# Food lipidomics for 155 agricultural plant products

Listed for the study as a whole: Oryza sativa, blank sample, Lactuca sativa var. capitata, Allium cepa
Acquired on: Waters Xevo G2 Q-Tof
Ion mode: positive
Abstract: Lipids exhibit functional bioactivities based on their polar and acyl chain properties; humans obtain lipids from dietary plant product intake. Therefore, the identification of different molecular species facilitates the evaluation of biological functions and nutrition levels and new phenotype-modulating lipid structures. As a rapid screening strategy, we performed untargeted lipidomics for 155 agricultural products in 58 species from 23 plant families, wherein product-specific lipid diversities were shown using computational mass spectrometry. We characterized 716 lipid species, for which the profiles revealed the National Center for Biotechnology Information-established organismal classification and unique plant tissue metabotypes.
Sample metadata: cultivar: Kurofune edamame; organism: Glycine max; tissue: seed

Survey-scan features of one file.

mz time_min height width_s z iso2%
391.283 2.84 1.8e3 10 1 -
190.960 2.84 1.4e3 2 - -
229.148 2.84 1.4e3 3 - -
815.571 2.84 8.7e2 2 - -
251.186 2.84 1.5e3 6 - -
225.112 2.84 9.3e2 9 - -
185.117 2.84 8.5e2 3 - -
225.149 2.84 7.9e2 2 - -
269.173 2.84 7.3e2 2 - -
225.109 2.85 1.3e3 2 - -
213.149 2.85 8.7e2 4 - -
251.166 2.85 8.3e2 2 - -
151.098 2.85 7.2e2 4 - -
209.122 2.85 7.0e2 5 - -
199.168 2.85 5.9e2 2 - -
260.147 2.85 1.2e3 2 - -
237.158 2.85 6.0e2 2 - -
288.186 2.86 9.5e2 5 - -
831.506 2.86 6.1e2 5 - -
139.051 2.86 1.0e3 6 - -
171.100 2.86 9.5e2 3 - -
171.147 2.86 8.8e2 1 - -
241.111 2.86 8.2e2 2 - -
165.097 2.86 6.8e2 2 - -
385.347 2.87 6.2e2 2 - -
228.202 2.87 1.3e3 1 - -
262.167 2.87 1.1e3 3 - -
197.126 2.87 6.1e2 3 - -
229.106 2.87 6.0e2 6 - -
244.154 2.87 6.4e2 3 - -
419.323 2.87 5.7e2 4 - -
211.133 2.88 1.7e3 5 - -
197.119 2.88 8.4e2 4 - -
199.173 2.88 5.8e2 5 - -
119.088 2.88 5.7e2 5 - -
205.090 2.88 1.1e3 3 - -
167.107 2.88 8.1e2 3 - -
714.503 2.88 7.0e2 5 - -
295.197 2.88 6.9e2 2 - -
211.095 2.89 8.3e2 10 - -
269.142 2.89 6.4e2 4 - -
269.177 2.89 8.1e2 2 - -
280.162 2.89 6.8e2 2 - -
115.075 2.89 5.9e2 9 - -
179.106 2.90 7.4e2 10 - -
155.072 2.90 7.1e2 1 - -
185.082 2.90 6.9e2 6 - -
245.143 2.90 6.3e2 3 - -
257.131 2.90 5.6e2 2 - -
304.174 2.90 5.6e2 4 - -
170.129 2.90 1.9e3 79 - -
185.118 2.90 8.2e2 4 - -
288.177 2.90 7.1e2 4 - -
109.064 2.90 5.8e2 5 - -
255.196 2.90 5.7e2 6 - -
229.143 2.91 1.3e3 11 - -
121.126 2.91 8.4e2 4 - -
187.100 2.91 7.0e2 3 - -
444.388 2.91 5.5e2 3 - -
137.096 2.91 9.1e2 2 - -
253.146 2.91 7.6e2 2 - -
229.111 2.91 7.3e2 1 - -
123.080 2.91 1.1e3 8 - -
684.540 2.91 8.8e2 4 - -
211.171 2.91 6.9e2 4 - -
272.143 2.91 6.9e2 3 - -
309.227 2.91 6.3e2 2 - -
226.186 2.92 1.5e3 4 - -
260.144 2.92 1.1e3 3 - -
225.152 2.92 5.8e2 3 - -
173.135 2.92 5.6e2 4 - -
244.191 2.93 1.7e3 4 - -
269.247 2.93 8.0e2 11 - -
408.312 2.93 7.6e2 3 - -
151.095 2.93 7.6e2 11 - -
241.142 2.93 7.1e2 9 - -
163.148 2.93 6.8e2 3 - -
689.483 2.93 5.5e2 4 - -
129.101 2.94 1.1e3 7 - -
197.156 2.94 5.4e2 10 - -
271.151 2.95 8.6e2 3 - -
195.133 2.95 8.2e2 5 - -
246.171 2.95 8.1e2 9 - -
139.074 2.95 6.0e2 4 - -
251.184 2.96 8.8e2 5 - -
724.492 2.96 5.6e2 4 - -
276.150 2.96 5.5e2 4 - -
707.463 2.97 1.9e3 6 1 -
195.139 2.97 1.2e3 6 - -
130.052 2.97 6.9e2 2 - -
237.156 2.97 6.8e2 5 - -
119.090 2.97 5.7e2 7 - -
197.117 2.98 1.2e3 5 - -
205.086 2.98 1.0e3 14 - -
780.555 2.98 8.4e2 5 - -
256.263 2.98 7.8e2 3 - -
223.135 2.98 6.6e2 7 - -
123.115 2.98 5.9e2 4 - -
813.553 2.99 1.1e3 3 - -
818.534 2.99 1.0e3 3 - -
